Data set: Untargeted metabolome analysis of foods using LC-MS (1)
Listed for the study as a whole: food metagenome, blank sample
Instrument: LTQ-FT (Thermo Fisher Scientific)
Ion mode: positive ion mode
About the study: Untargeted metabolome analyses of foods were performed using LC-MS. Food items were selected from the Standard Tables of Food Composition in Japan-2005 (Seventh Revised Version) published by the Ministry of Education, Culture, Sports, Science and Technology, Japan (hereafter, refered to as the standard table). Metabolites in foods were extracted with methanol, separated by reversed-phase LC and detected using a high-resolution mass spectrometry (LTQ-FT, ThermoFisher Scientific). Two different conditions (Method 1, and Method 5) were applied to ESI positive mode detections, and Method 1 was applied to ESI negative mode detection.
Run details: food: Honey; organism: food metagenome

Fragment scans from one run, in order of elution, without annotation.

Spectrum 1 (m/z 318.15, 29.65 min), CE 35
strong (>30%): 204.920 265.035 301.079 246.912 229.164 300.252 180.035
medium (5-30%): 187.031 309.295 264.265

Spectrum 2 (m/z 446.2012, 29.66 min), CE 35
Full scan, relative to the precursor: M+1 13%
strong (>30%): 428.227
medium (5-30%): 410.249
weak (<5%): 248.243 284.215 436.673

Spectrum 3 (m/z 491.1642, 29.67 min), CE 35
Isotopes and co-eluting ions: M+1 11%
strong (>30%): 473.132 455.205
medium (5-30%): 329.060 371.239
weak (<5%): 473.889 437.168 347.284 419.109 406.838 395.122

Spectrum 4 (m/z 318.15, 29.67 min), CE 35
strong (>30%): 265.015 205.008 247.005 229.081 180.032 301.038 300.154
medium (5-30%): 187.080 308.708 120.879

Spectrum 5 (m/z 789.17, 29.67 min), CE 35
strong (>30%): 770.500 771.428 609.075 776.008 695.186 627.424
medium (5-30%): 454.693 716.526 752.656 626.473

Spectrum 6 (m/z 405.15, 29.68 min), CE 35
strong (>30%): 385.101 387.196
medium (5-30%): 243.097 345.258 369.171 315.315 395.104 314.698 388.157 369.882

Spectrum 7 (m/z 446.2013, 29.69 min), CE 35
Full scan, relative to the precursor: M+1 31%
strong (>30%): 428.241
weak (<5%): 266.231 410.290 284.194 429.133 356.300

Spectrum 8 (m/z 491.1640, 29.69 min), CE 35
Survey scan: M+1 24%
strong (>30%): 473.104 455.201
medium (5-30%): 329.139 371.221
weak (<5%): 437.188 419.156 312.262 474.252 463.335 407.172

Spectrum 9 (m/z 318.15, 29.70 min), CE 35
strong (>30%): 264.972 204.920 247.015 228.990 301.057 180.101
medium (5-30%): 187.104 300.229 155.959 309.085

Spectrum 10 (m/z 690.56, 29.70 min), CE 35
strong (>30%): 672.288
medium (5-30%): 663.878 510.098 658.303 654.957 666.621 676.754 673.305 426.103 606.366

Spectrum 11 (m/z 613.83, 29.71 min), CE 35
strong (>30%): 595.263 452.312 596.298 568.603 532.217 502.294
medium (5-30%): 434.360 524.340 493.408 533.534

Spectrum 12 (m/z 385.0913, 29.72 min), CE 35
strong (>30%): 367.078 294.895 325.084 349.027 276.992
medium (5-30%): 259.025 336.896 307.031
weak (<5%): 265.093 331.069

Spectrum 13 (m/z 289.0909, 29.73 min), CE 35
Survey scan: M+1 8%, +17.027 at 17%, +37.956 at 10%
strong (>30%): 271.063 280.130 127.013 253.031
medium (5-30%): 242.998 169.145 235.096 144.964 225.067 229.139

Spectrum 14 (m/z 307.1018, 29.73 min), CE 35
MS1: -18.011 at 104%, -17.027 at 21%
strong (>30%): 289.161 271.114
medium (5-30%): 298.232 260.984 290.193 288.320 211.077 145.003 240.795 278.880

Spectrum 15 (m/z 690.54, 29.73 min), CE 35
strong (>30%): 672.512 528.179
medium (5-30%): 620.470 636.350 507.713 472.360 510.259 570.312 573.907 664.200

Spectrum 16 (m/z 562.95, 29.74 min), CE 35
strong (>30%): 544.411 400.174 381.882
medium (5-30%): 508.359 503.586 502.400 527.503 535.554 478.193 526.233

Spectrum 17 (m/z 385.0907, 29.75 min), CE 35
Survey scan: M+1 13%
strong (>30%): 366.949 324.985 294.933 348.974 277.024
medium (5-30%): 307.072 258.996 265.028
weak (<5%): 348.339 350.086

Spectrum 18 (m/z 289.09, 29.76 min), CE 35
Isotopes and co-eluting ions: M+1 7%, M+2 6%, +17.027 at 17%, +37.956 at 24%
strong (>30%): 271.146 127.007
medium (5-30%): 253.064 279.918 235.067 211.098 208.166 243.047 223.067 228.983

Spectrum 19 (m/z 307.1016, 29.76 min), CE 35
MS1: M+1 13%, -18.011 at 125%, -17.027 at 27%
strong (>30%): 289.011 261.035 270.947 298.298
medium (5-30%): 145.004 126.934 240.954 169.006 243.016 289.868

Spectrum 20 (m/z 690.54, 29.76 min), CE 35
strong (>30%): 672.430
medium (5-30%): 654.288 510.472 600.698 663.330 680.426 617.915 642.172 438.215 587.899

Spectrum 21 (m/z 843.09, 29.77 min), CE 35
strong (>30%): 825.536 824.318 828.210 680.558 806.805 751.458 789.605 770.169
medium (5-30%): 645.836 432.679

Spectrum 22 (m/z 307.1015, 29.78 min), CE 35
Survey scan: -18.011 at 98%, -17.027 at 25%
strong (>30%): 289.021 271.064 298.109
medium (5-30%): 260.954 145.056 243.076 253.020 235.073 289.899 240.999

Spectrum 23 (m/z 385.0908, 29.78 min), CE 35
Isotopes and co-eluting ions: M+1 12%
strong (>30%): 367.127 295.018 325.059 349.016 276.927
medium (5-30%): 366.401 375.903 306.952 264.896 259.024

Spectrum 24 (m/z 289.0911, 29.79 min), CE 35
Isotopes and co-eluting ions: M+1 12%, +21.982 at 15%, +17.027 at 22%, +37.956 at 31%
strong (>30%): 271.018 280.009 126.970
medium (5-30%): 252.999 199.088 243.076 144.887 192.962 168.909 200.115

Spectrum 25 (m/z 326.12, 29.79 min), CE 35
strong (>30%): 269.204 289.924 308.162
medium (5-30%): 268.169 210.992 213.032 259.992 272.126 162.986 236.194

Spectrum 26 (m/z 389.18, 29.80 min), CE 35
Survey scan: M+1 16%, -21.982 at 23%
strong (>30%): 371.296 299.090 329.223
medium (5-30%): 227.211 300.138 379.961 341.284 372.414 269.092 374.874

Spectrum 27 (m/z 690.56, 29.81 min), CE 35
strong (>30%): 672.284 636.395 654.448
medium (5-30%): 673.609 528.397 600.532 367.142 624.095 639.157 453.706

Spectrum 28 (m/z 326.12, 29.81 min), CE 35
strong (>30%): 269.166 289.937 308.038
medium (5-30%): 268.281 272.041 211.001 270.230 253.924 316.925 213.050

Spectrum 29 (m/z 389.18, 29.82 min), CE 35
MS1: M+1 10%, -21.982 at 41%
strong (>30%): 371.179 299.265 329.306
medium (5-30%): 227.200 341.179 379.766 372.248
weak (<5%): 269.234 345.129 307.732

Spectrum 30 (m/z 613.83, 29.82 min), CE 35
strong (>30%): 595.181 596.483
medium (5-30%): 577.300 586.862 433.318 595.865 578.338 493.544 452.244 548.579
